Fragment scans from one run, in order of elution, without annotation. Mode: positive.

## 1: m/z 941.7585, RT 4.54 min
strong (>30%): 941.7564 657.4776
medium (5-30%): 924.7286 175.1327
weak (<5%): 233.1739 349.2580 291.2158 407.2975 117.0911 465.3424

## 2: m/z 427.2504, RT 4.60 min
strong (>30%): 427.2512
medium (5-30%): 179.0005 164.9850 247.0654
weak (<5%): 88.1140 261.0769 329.1468 194.9953 263.0588 180.9777 345.1748 219.0351 350.3385 409.3669 165.0885

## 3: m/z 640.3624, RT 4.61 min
strong (>30%): 623.3146
medium (5-30%): 511.1914 567.2531 510.1877
weak (<5%): 566.2509 455.1282 622.3130 454.1234 336.1787

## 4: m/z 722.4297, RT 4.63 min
strong (>30%): 722.4263 102.1289
medium (5-30%): 621.3079
weak (<5%): 100.1132 509.1863 60.0836 623.3149 101.1131 720.1245 565.2444

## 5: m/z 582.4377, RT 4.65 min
strong (>30%): 431.3351 565.4048 413.3221 565.2440 582.4363
medium (5-30%): 509.1827 129.0542 547.3944 267.2728 509.2014
weak (<5%): 147.0636 119.0854 279.1135 223.0456 111.0464 385.3793 369.3190 335.1652

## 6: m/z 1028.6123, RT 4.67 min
strong (>30%): 621.3082 638.3344
medium (5-30%): 1028.6095 565.2454
weak (<5%): 509.1808 391.2833

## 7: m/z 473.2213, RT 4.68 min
strong (>30%): 417.1595 473.2230
medium (5-30%): 147.0204 361.0957
weak (<5%): 305.0343 165.0316 229.0030 210.9931 147.1171 417.2534 361.1969

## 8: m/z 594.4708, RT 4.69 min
strong (>30%): 397.3831 184.0735 576.4410
medium (5-30%): 104.1070
weak (<5%): 411.3823 147.1177 592.5621 124.9989 161.1318

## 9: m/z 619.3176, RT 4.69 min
strong (>30%): 141.0758

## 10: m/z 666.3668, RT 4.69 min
strong (>30%): 621.3089 666.3665
medium (5-30%): 509.1841 565.2462
weak (<5%): 453.1231 335.1766 433.1534

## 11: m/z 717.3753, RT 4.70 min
strong (>30%): 717.3797 97.0774
medium (5-30%): 184.0735 659.2770 644.2684 621.3134
weak (<5%): 659.2471 621.2838 629.3326

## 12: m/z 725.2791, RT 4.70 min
strong (>30%): 643.2937
medium (5-30%): 102.1285 684.2350 624.3158 623.3124 103.1311

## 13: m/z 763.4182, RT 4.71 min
strong (>30%): 763.4250 703.2997 143.1542 143.1172
medium (5-30%): 621.2947 616.1805 721.3027 184.0747
weak (<5%): 746.5007 719.3184 509.1836 643.2926 605.2319 271.2085 143.0793 643.3112 647.2418 549.1807

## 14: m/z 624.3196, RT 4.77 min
strong (>30%): 624.3174
medium (5-30%): 512.1921 568.2560 511.1907
weak (<5%): 567.2538 455.1294 456.1313 510.1873 337.1834 223.0526 224.0565 280.1169 272.2083 336.1819 281.1212 454.1257 225.0561 279.1147

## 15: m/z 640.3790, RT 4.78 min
strong (>30%): 623.3149
medium (5-30%): 511.1913 567.2541 510.1886 566.2501
weak (<5%): 622.3122 455.1297 454.1256 336.1812 337.1835 280.1176 223.0526

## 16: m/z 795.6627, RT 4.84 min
strong (>30%): 483.3518 795.6650 778.6373
medium (5-30%): 175.1323 233.1739
weak (<5%): 291.2155 117.0910 736.4650 612.4765

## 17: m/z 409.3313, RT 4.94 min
strong (>30%): 149.0228 392.2866 409.3317 150.0262
medium (5-30%): 167.0348 168.0367 279.1577 165.0927 71.0866 151.0757 280.1610
weak (<5%): 391.3210 279.1949 163.0770 262.1537 191.1088 57.0727 177.0894

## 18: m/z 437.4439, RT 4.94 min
strong (>30%): 392.2869 149.0235 437.4445 88.1113 150.0263
medium (5-30%): 350.3407 167.0345 420.3462 420.3225 280.1631 391.2820 261.1455 168.0370 71.0874 338.3519 57.0759 354.2215
weak (<5%): 294.1833

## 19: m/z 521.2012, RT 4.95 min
strong (>30%): 417.1575 521.1984
medium (5-30%): 59.0630 147.0196 305.0301 165.0318 361.0967
weak (<5%): 147.1164 229.0017 102.1293 335.1749 287.0203 89.1189 444.3792 271.2067

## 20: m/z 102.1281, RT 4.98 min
strong (>30%): 102.1292 60.0479 60.0842
weak (<5%): 58.0680 74.0986 57.0734 59.9005

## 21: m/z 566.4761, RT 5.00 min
strong (>30%): 549.3082
medium (5-30%): 493.2508 425.3983 437.1835 381.1251 88.1125 510.1999 548.5081
weak (<5%): 102.1305 399.2978 278.2516

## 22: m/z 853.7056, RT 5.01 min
strong (>30%): 541.3922 853.7040 836.6795
medium (5-30%): 576.5053 175.1327 233.1726 291.2185
weak (<5%): 575.5054 117.0909 349.2537 835.5771

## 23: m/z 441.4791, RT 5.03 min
strong (>30%): 88.1133 441.4777
weak (<5%): 315.1490 383.2984 321.2190 423.3874 111.0423

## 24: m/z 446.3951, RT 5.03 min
strong (>30%): 428.3887 165.0908 429.3694
medium (5-30%): 308.3015 139.0750 418.3756 290.2931
weak (<5%): 164.1082 140.0785 307.3008 205.1219 137.0961 289.2880 165.0576

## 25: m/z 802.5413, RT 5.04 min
strong (>30%): 802.5410 784.5798
medium (5-30%): 184.0731
weak (<5%): 742.2366

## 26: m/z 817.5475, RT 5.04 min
strong (>30%): 817.5511
medium (5-30%): 688.3925 219.1733 800.5172 744.4554 179.1068 632.3328 470.2293 526.2872 582.3555
weak (<5%): 364.1852 163.1118 184.0721 576.2696 308.1222 508.2749 235.1673 614.3190

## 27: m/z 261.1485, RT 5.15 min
strong (>30%): 98.9772 140.0020 141.0055 159.0337 201.0535 141.0370 99.9798 200.9686
medium (5-30%): 111.1000 183.0211 178.0544

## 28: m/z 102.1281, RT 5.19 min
strong (>30%): 102.1294 60.0478 60.0841
weak (<5%): 58.0671 57.0737 74.0990

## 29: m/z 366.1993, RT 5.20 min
strong (>30%): 279.0918 88.1131
medium (5-30%): 201.0472 223.1084 270.3205 196.1063 306.1588
weak (<5%): 324.2021 349.2999 349.3535 279.1532 240.1443 324.1722 84.0814 223.0928 95.0839

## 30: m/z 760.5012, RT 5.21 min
strong (>30%): 760.5032 702.5620 184.0730
medium (5-30%): 185.0771 700.4786 701.5517 577.4940 59.0615
weak (<5%): 701.5773 702.4819 59.0694 701.5067 684.5535 575.4891 270.3046 124.9996 165.0969

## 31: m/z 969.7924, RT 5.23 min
strong (>30%): 969.7902 657.4754
medium (5-30%): 952.7614 175.1324 233.1742
weak (<5%): 291.2165 349.2569 407.3021 117.0917

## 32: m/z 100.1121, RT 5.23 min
strong (>30%): 100.1141 55.0572 83.0873
weak (<5%): 58.0679 53.0422 65.0441

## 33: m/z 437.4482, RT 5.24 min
strong (>30%): 392.2871 149.0234 88.1129 150.0258
medium (5-30%): 280.1651 256.9632 168.0366 279.1565 167.0354 350.3409 420.3328 262.1483 391.3004
weak (<5%): 270.3124 71.0909 71.0864 261.1454

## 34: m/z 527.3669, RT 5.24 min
strong (>30%): 527.3647
medium (5-30%): 467.3439 454.3282
weak (<5%): 510.4140 486.3816 510.4331 467.4128 270.3124 261.0688 203.0690

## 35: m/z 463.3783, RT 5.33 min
strong (>30%): 463.3830 445.3744
medium (5-30%): 446.3645 428.3565 427.3424 399.3568 177.0850
weak (<5%): 446.1220 430.0980 417.3806 403.3446 168.0731 347.2614 179.0745 271.3225 167.0746 151.0738 379.2122

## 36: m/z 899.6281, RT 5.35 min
strong (>30%): 899.6237
medium (5-30%): 453.3310
weak (<5%): 100.1125 723.5309 453.3861 839.4975 841.5767 882.5615 839.4650 686.3760 621.3174 869.4810 574.2471 451.3813 187.0345 279.0906 453.4061 839.3698

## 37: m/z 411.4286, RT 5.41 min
strong (>30%): 411.4296 88.1141
medium (5-30%): 394.2993 327.2869 352.3630 270.3147 352.3484 59.0625 150.0277
weak (<5%): 393.1959 324.3213 149.0291 394.1999 324.1904 57.0756 149.0179 100.1094

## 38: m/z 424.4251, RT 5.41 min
strong (>30%): 239.1501 424.4240 59.0629 407.3319
medium (5-30%): 364.2553 133.0841 89.0607 325.2904 162.9456 71.0875 236.1348
weak (<5%): 337.2300 88.1116 57.0753 177.1205 221.1415 355.2456 351.3227

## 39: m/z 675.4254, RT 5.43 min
strong (>30%): 675.4255
medium (5-30%): 615.1733
weak (<5%): 184.0708 617.1788 616.1693 469.3604 270.3124 614.1878 571.2995 557.1817 229.0974 617.1573

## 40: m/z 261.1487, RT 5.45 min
strong (>30%): 98.9728 160.0310 159.9944 141.0414 159.0333 99.9760 201.0663 139.9987 178.0644
medium (5-30%): 141.0042 178.0974 140.9661 88.1139

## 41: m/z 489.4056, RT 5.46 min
strong (>30%): 489.4016
medium (5-30%): 317.1044 59.0622 429.3737
weak (<5%): 431.3553 429.3956 165.0899 431.3655 204.9763 165.1004 472.3337 89.0633 233.1547 430.3870 360.2219

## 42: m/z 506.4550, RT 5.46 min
strong (>30%): 59.0627 430.3811 448.3843 429.3719 88.1126 60.0829
medium (5-30%): 116.1051 446.3729 116.1460 165.0883 489.4195 471.3817 207.1050 60.0908 488.3694 474.4157
weak (<5%): 60.0597

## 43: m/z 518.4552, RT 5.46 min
strong (>30%): 518.4524
medium (5-30%): 88.1139 431.3566 419.3477 367.3359 100.1100
weak (<5%): 483.3838 501.3985 128.1181

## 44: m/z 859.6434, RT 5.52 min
strong (>30%): 413.2656 469.3297
medium (5-30%): 777.5214 469.3682
weak (<5%): 625.5194 577.5076 800.4967 301.1496 283.0176 842.5048

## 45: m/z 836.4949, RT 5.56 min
strong (>30%): 429.3726 778.5342 165.0901
medium (5-30%): 776.5182 446.3956 184.0736 792.5087 490.2895 717.4506
weak (<5%): 651.5316 818.5632 753.5126 754.5168 602.5234 516.2939 179.1072 777.5784 593.4489

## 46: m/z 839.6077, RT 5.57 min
strong (>30%): 781.5543 579.5337 449.3594
medium (5-30%): 184.0732 754.5244 780.5530 822.5442
weak (<5%): 695.4534 777.5331 577.5043 752.5151 413.2675 578.5253 821.5574 757.5504 776.5134 802.5579 185.0771

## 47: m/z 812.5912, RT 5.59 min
strong (>30%): 754.5334 812.5889
medium (5-30%): 184.0717
weak (<5%): 752.5063

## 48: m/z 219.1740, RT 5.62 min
strong (>30%): 219.1738 98.9762
medium (5-30%): 203.1422 159.0333
weak (<5%): 158.9984 133.1002 145.0997 54.9878 119.0848 105.0686 161.1289 121.1006 147.1165 117.0703 185.1299 91.0556 175.1486 170.1055

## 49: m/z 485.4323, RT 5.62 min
strong (>30%): 485.4299 59.0624
weak (<5%): 121.1023 467.2865

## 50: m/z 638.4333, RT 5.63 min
strong (>30%): 638.4309 621.3072
medium (5-30%): 88.1130 509.1836 565.2445
weak (<5%): 453.1213 335.1755 271.2058 223.0516

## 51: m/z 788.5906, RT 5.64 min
strong (>30%): 730.5367 788.5827
medium (5-30%): 184.0721

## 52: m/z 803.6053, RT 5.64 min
strong (>30%): 219.1737 220.1771 786.5304 221.1801
medium (5-30%): 730.4672
weak (<5%): 744.4625 620.4716 203.1426 413.2662 204.1459 800.9937

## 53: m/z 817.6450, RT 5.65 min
strong (>30%): 730.5368
medium (5-30%): 184.0732 817.6464

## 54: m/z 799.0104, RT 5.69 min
strong (>30%): 391.2849 149.0214 184.0772
medium (5-30%): 279.1626 615.5233
weak (<5%): 616.5059

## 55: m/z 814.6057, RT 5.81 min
strong (>30%): 756.5538
medium (5-30%): 814.6031 184.0732 780.5557 781.5585 755.4598 631.4719

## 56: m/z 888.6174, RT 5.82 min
strong (>30%): 830.5692 628.5370
medium (5-30%): 627.5335 184.0731
weak (<5%): 341.3065 342.3092

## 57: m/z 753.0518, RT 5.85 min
strong (>30%): 725.5546 703.5757 184.0724 753.0464
medium (5-30%): 666.4811 743.4637 619.4700 542.4885 726.5628
weak (<5%): 524.3108 597.4872 478.3297 667.4948 704.5828

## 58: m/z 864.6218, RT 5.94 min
strong (>30%): 806.5669
medium (5-30%): 184.0729

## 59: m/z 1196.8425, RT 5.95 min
strong (>30%): 804.5527 805.5536 782.5668 806.5638 783.5676
medium (5-30%): 829.5557 807.5688 828.5654 828.5316 621.4779 806.5371 766.5358 184.0709 830.5624 778.5648 745.4995 821.5378 782.5035

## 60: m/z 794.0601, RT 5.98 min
strong (>30%): 184.0725
medium (5-30%): 782.5593 776.0555 502.3234 788.5381 604.5417 789.0411 783.5748 776.5566 788.0406 706.5371 599.5069 622.4971 734.4841
weak (<5%): 478.3255 788.5630 699.2648 185.0753

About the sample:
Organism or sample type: Rattus norvegicus
Sex: Female
Method: RP LC-QTOF
Material: plasma
Strain: high responder to training (HRT)
Time: 106 week of age
Treatment: 8 weeks exercise training
Data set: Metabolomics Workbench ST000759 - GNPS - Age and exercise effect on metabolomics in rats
